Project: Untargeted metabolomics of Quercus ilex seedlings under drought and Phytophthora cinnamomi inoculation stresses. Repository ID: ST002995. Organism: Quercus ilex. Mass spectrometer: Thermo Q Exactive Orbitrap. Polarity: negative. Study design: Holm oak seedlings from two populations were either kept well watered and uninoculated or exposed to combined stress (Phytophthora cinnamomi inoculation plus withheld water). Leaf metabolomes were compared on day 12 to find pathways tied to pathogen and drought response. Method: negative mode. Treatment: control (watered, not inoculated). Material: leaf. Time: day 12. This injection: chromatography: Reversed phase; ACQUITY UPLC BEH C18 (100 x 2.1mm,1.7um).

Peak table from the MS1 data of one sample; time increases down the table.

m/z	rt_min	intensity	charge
141.019	0.49	1.7e6	-
98.964	0.49	1.7e6	-
171.029	0.49	1.6e6	-
225.007	0.49	1.6e6	-
473.151	0.49	1.5e6	-
285.065	0.49	1.3e6	-
109.029	0.49	1.2e6	-
393.082	0.49	1.2e6	-
407.099	0.49	8.7e5	-
355.124	0.50	7.9e6	-
369.103	0.50	7.0e6	-
503.161	0.50	5.6e6	-
460.139	0.50	5.6e6	-
227.032	0.50	5.2e6	-
210.008	0.50	1.2e6	-
110.976	0.50	6.2e6	-
337.077	0.50	5.8e6	-
545.171	0.50	5.3e6	1
95.782	0.50	5.2e6	-
336.093	0.50	2.4e6	-
405.084	0.50	2.3e6	-
408.119	0.50	2.2e6	-
192.050	0.50	2.1e6	-
415.109	0.50	1.9e6	-
177.004	0.50	1.9e6	-
97.778	0.50	1.8e6	-
263.041	0.50	1.8e6	-
451.075	0.50	1.5e6	-
127.040	0.50	1.5e6	-
649.067	0.50	9.2e5	-
381.067	0.50	8.7e5	-
499.130	0.50	7.6e5	-
397.098	0.51	6.8e6	1
189.816	0.51	6.7e6	-
489.182	0.51	6.3e6	1
341.108	0.51	6.2e6	-
305.068	0.51	5.2e6	-
85.029	0.51	5.0e6	-
339.092	0.51	2.5e6	-
303.038	0.51	2.2e6	-
605.193	0.51	2.0e6	-
189.004	0.51	2.0e6	-
331.067	0.51	1.7e6	-
479.083	0.51	1.5e6	-
190.035	0.51	1.5e6	-
166.018	0.51	1.4e6	-
304.072	0.51	1.3e6	-
144.030	0.51	1.3e6	-
496.141	0.51	1.2e6	-
295.067	0.51	1.1e6	-
523.130	0.51	1.1e6	-
165.077	0.51	6.7e6	-
686.064	0.51	4.1e6	2
348.098	0.51	3.5e6	-
246.007	0.51	2.9e6	-
174.040	0.51	2.3e6	-
151.007	0.51	1.4e6	-
259.057	0.51	1.4e6	-
387.467	0.51	1.1e6	-
192.311	0.52	6.9e6	-
355.031	0.52	5.1e6	-
291.020	0.52	3.6e6	-
783.067	0.52	3.4e6	-
211.082	0.52	3.4e6	-
133.018	0.52	2.5e6	-
232.046	0.52	2.5e6	-
782.096	0.52	1.6e6	-
193.071	0.52	1.6e6	-
157.014	0.52	1.3e6	-
265.056	0.52	1.1e6	-
189.812	0.52	6.6e6	-
170.993	0.52	4.0e6	-
159.030	0.52	3.3e6	-
127.003	0.52	2.8e6	-
175.024	0.52	2.5e6	-
117.019	0.52	2.4e6	-
188.056	0.52	1.7e6	-
579.029	0.52	1.7e6	-
190.690	0.52	1.6e6	-
645.187	0.52	1.6e6	1
154.998	0.52	1.1e6	-
509.127	0.52	9.2e5	-
132.291	0.52	8.8e5	-
563.161	0.52	8.6e5	-
118.998	0.52	8.3e5	-
342.112	0.52	8.1e5	-
100.933	0.53	3.4e6	-
75.009	0.53	3.0e6	-
136.891	0.53	1.8e6	-
139.003	0.53	1.6e6	-
123.009	0.53	1.5e6	-
219.015	0.53	1.5e6	-
144.923	0.53	1.5e6	-
191.424	0.53	1.4e6	-
145.014	0.53	1.3e6	-
72.993	0.53	1.1e6	-
93.034	0.53	9.1e5	-
133.743	0.53	8.7e5	-
134.895	0.53	4.6e6	-
647.203	0.53	3.9e6	1
110.976	0.53	2.4e6	-
395.086	0.53	1.6e6	-
497.130	0.53	1.2e6	-
435.125	0.53	8.0e5	-
390.073	0.54	4.8e6	-
513.145	0.54	4.5e6	1
192.314	0.54	3.4e6	-
419.049	0.54	2.9e6	-
277.053	0.54	2.3e6	-
392.073	0.54	2.3e6	-
209.077	0.54	1.4e6	-
321.013	0.54	1.2e6	-
181.017	0.54	1.0e6	-
238.994	0.54	1.0e6	-
441.034	0.54	9.5e5	-
142.998	0.54	8.3e5	-
745.174	0.54	8.2e5	-
481.096	0.54	3.1e6	-
403.033	0.54	2.0e6	-
112.981	0.54	1.8e6	-
326.081	0.54	1.3e6	-
300.987	0.54	7.9e5	-
303.002	0.55	1.7e6	-
216.051	0.55	1.7e6	-
405.101	0.55	6.9e6	1
448.031	0.55	6.7e6	1
194.927	0.55	2.0e6	-
228.981	0.55	1.7e6	-
216.909	0.55	1.4e6	-
303.012	0.55	9.4e5	-
194.937	0.56	4.8e6	-
78.959	0.56	4.8e6	-
224.926	0.56	1.5e6	-
192.275	0.56	7.5e5	-
113.989	0.56	7.2e6	-
311.005	0.56	4.8e6	1
196.895	0.56	4.6e6	-
435.994	0.56	1.5e6	-
405.065	0.56	1.2e6	1
216.919	0.56	1.2e6	-
189.779	0.56	7.6e5	-
113.555	0.56	7.6e5	-
347.059	0.57	4.5e6	1
311.015	0.57	2.6e6	-
387.010	0.57	1.2e6	-
209.077	0.57	8.1e5	-
314.896	0.57	7.6e5	-
389.989	0.57	4.1e6	1
230.991	0.57	4.0e6	1
112.981	0.57	2.3e6	-
133.010	0.57	1.8e6	-
310.969	0.57	1.1e6	-
447.995	0.57	8.8e5	-
408.992	0.57	8.1e5	-
259.043	0.58	2.8e6	1
277.032	0.58	2.7e6	-
78.959	0.59	5.2e6	-
112.982	0.59	3.2e6	-
252.963	0.59	2.0e6	-
247.022	0.59	1.3e6	-
379.068	0.59	9.5e5	-
292.923	0.59	8.9e5	-
290.056	0.59	8.8e5	-
335.978	0.59	1.1e6	-
291.053	0.60	3.5e6	1
377.989	0.60	1.4e6	-
320.067	0.60	8.1e5	-
128.035	0.61	2.7e6	-
321.063	0.61	3.0e6	-
232.939	0.61	2.2e6	-
351.073	0.61	1.3e6	-
347.023	0.61	1.0e6	-
350.950	0.61	7.8e5	-
331.947	0.62	4.7e6	1
274.025	0.62	2.4e6	-
231.931	0.62	1.1e6	-
319.947	0.62	8.7e5	-
112.981	0.62	3.5e6	-
112.989	0.62	2.9e6	-
389.953	0.62	1.0e6	-
333.027	0.62	9.0e5	-
112.992	0.62	8.6e5	-
283.902	0.62	8.2e5	-
321.082	0.63	5.8e6	1
252.973	0.63	3.2e6	1
289.017	0.63	2.3e6	1
210.962	0.63	3.8e6	-
201.001	0.63	1.3e6	-
113.556	0.63	1.2e6	-
451.087	0.63	9.3e5	-
419.061	0.64	1.7e6	1
112.419	0.64	1.2e6	-
271.022	0.64	9.3e5	-
173.045	0.64	5.2e6	-
175.061	0.65	3.9e6	1
113.556	0.65	1.1e6	-
112.420	0.66	1.1e6	-
281.088	0.67	3.4e6	1
129.019	0.67	2.0e6	1
112.420	0.67	1.3e6	-
248.960	0.67	7.9e5	-
134.047	0.68	2.3e6	-
248.040	0.68	8.5e5	-
216.928	0.71	3.2e6	-
129.019	0.71	1.9e6	-
631.057	0.71	8.3e5	1
78.959	0.71	5.9e6	-
176.936	0.71	3.9e6	-
314.905	0.71	1.2e6	-
142.975	0.72	2.3e6	-
129.019	0.73	1.8e6	-
117.929	0.73	1.4e6	1
181.017	0.74	1.2e6	-
297.119	0.76	3.8e6	1
395.096	0.76	3.4e6	1
343.124	0.77	7.3e6	1
333.095	0.77	7.9e5	1
355.030	0.77	1.4e6	1
117.929	0.77	1.4e6	-
304.078	0.79	3.2e6	1
605.193	0.79	1.8e6	1
337.077	0.79	1.2e6	1
96.960	0.81	5.2e6	-
78.959	0.82	4.8e6	-
142.975	0.82	2.0e6	-
313.114	0.83	3.0e6	1
128.933	0.84	3.1e6	-
144.923	0.84	1.1e6	-
191.010	0.84	9.3e5	-
100.933	0.85	2.3e6	-
87.009	0.85	1.9e6	-
203.020	0.86	5.2e6	1
113.989	0.87	7.3e6	-
111.009	0.87	6.2e6	-
128.933	0.87	5.6e6	1
310.978	0.87	2.7e6	-
259.007	0.87	1.1e6	-
289.936	0.87	4.1e6	-
172.061	0.87	2.5e6	1
341.908	0.87	1.7e6	-
290.946	0.87	1.1e6	-
405.028	0.87	8.7e5	-
361.058	0.87	8.6e5	-
365.108	0.88	8.2e5	-
82.946	0.88	1.8e6	-
84.943	0.90	1.3e6	-
259.022	0.90	1.2e6	-
130.930	0.90	1.0e6	-
275.038	0.91	3.2e6	1
290.088	0.91	1.2e6	1
133.050	0.92	2.8e6	-
112.982	0.92	2.7e6	-
113.989	0.92	7.3e6	-
129.039	0.92	5.3e6	1
78.959	0.92	4.6e6	-
325.114	0.92	9.6e5	-
343.067	0.94	3.8e6	1
196.022	0.94	3.6e6	-
247.994	0.94	2.8e6	1
160.061	0.94	2.4e6	1
257.078	0.94	9.0e5	1
217.035	0.94	1.1e6	-
251.077	0.94	1.1e6	1
279.060	0.94	9.9e5	-
272.958	0.94	9.2e5	-
268.044	0.95	1.1e6	-
227.960	0.95	1.4e6	-
168.066	0.95	1.4e6	1
305.066	0.97	1.8e6	1
173.082	1.00	1.4e6	1
78.959	1.00	4.3e6	-
130.051	1.02	1.6e6	-
289.067	1.02	1.7e6	1
341.039	1.02	1.2e6	-
243.062	1.03	2.4e6	1
185.006	1.03	1.7e6	-
216.944	1.03	8.3e5	-
180.066	1.04	2.1e6	-
361.077	1.04	8.1e5	1
187.025	1.04	5.1e6	1
236.978	1.05	2.8e6	1
214.996	1.05	2.5e6	-
205.035	1.05	2.1e6	-
73.029	1.05	1.3e6	-
257.028	1.05	1.1e6	-
261.941	1.05	9.3e5	-
175.025	1.05	1.2e6	-
96.960	1.06	3.6e6	-
457.052	1.06	8.8e5	2
113.556	1.06	8.5e5	-
319.067	1.06	1.0e6	1
78.959	1.07	4.4e6	-
616.052	1.07	3.2e6	2
112.982	1.07	2.4e6	-
283.103	1.08	1.4e6	-
100.933	1.09	2.2e6	-
142.051	1.09	1.7e6	1
317.087	1.10	9.3e5	1
253.093	1.11	5.4e6	1
170.017	1.12	2.8e6	-
581.037	1.13	1.2e6	1
166.998	1.13	8.5e5	-
897.188	1.13	8.3e5	1
543.040	1.13	7.8e5	1
633.073	1.13	1.5e6	1
78.959	1.14	4.1e6	-
331.067	1.14	2.9e6	1
133.050	1.19	7.9e6	-
609.124	1.20	1.6e6	1
563.161	1.21	2.0e6	1
266.991	1.22	1.7e6	-
125.024	1.22	2.6e6	-
561.523	1.24	1.0e6	-
694.062	1.25	3.4e6	2
549.023	1.25	2.0e6	2
610.010	1.25	1.0e6	2
170.993	1.25	9.5e5	-
561.022	1.26	2.1e6	1
737.235	1.26	1.1e6	1
622.492	1.26	1.0e6	2
599.019	1.26	1.3e6	2
133.050	1.27	7.2e6	1
881.193	1.28	7.7e5	-
231.027	1.28	7.9e5	-
200.056	1.29	5.3e6	1
329.087	1.29	3.0e6	1
298.033	1.29	7.9e5	-
645.188	1.30	2.4e6	1
407.043	1.30	1.2e6	2
815.094	1.30	8.0e5	1
466.028	1.31	5.7e6	2
116.928	1.32	7.6e6	-
331.067	1.34	1.7e6	1
112.982	1.35	1.8e6	-
736.558	1.35	9.8e5	-
296.106	1.35	9.0e5	1
76.287	1.35	8.5e5	-
113.989	1.36	5.2e6	-
295.103	1.37	6.6e6	-
697.056	1.37	3.3e6	2
664.070	1.37	2.9e6	2
685.057	1.37	1.9e6	2
76.232	1.37	1.7e6	-
735.523	1.37	1.4e6	2
393.080	1.37	1.0e6	-
76.231	1.37	1.0e6	-
746.044	1.37	1.4e6	2
78.959	1.39	3.5e6	-
637.057	1.39	1.3e6	2
147.066	1.39	1.4e6	-
112.982	1.40	2.3e6	-
112.982	1.41	2.2e6	-
282.084	1.41	1.1e6	-
391.030	1.41	5.0e6	2
783.068	1.42	7.1e6	1
773.091	1.42	1.7e6	2
745.180	1.42	1.3e6	1
182.046	1.43	2.2e6	1
113.989	1.44	6.0e6	-
112.982	1.44	2.4e6	-
112.982	1.44	2.2e6	-
609.124	1.47	2.5e6	1
78.959	1.48	4.5e6	-
96.960	1.48	2.6e6	-
343.067	1.49	7.3e6	1
441.044	1.49	2.0e6	1
535.062	1.49	1.0e6	2
186.077	1.49	9.5e5	1
533.052	1.49	9.3e5	2
169.050	1.50	8.1e5	-
532.049	1.50	5.1e6	2
113.989	1.51	6.1e6	-
201.040	1.51	4.1e6	1
112.982	1.52	2.2e6	-
78.959	1.53	4.9e6	-
205.035	1.53	1.2e6	1
407.043	1.54	1.1e6	2
112.982	1.54	2.1e6	-
815.094	1.54	7.9e5	1
78.959	1.55	4.3e6	-
421.135	1.57	2.6e6	1
694.062	1.59	1.0e6	2
112.982	1.61	2.2e6	-
145.050	1.61	1.8e6	-
112.982	1.62	2.3e6	-
881.193	1.62	1.6e6	1
113.989	1.62	6.4e6	-
78.959	1.62	4.5e6	-
933.063	1.63	5.1e6	1
477.019	1.63	3.3e6	2
526.007	1.63	1.8e6	2
538.489	1.63	1.5e6	2
633.073	1.63	1.3e6	1
1031.040	1.63	7.9e5	1
265.093	1.63	3.3e6	1
515.016	1.63	2.8e6	2
465.020	1.63	1.4e6	2
78.959	1.66	4.3e6	-
347.098	1.66	2.1e6	1
331.067	1.66	1.4e6	-
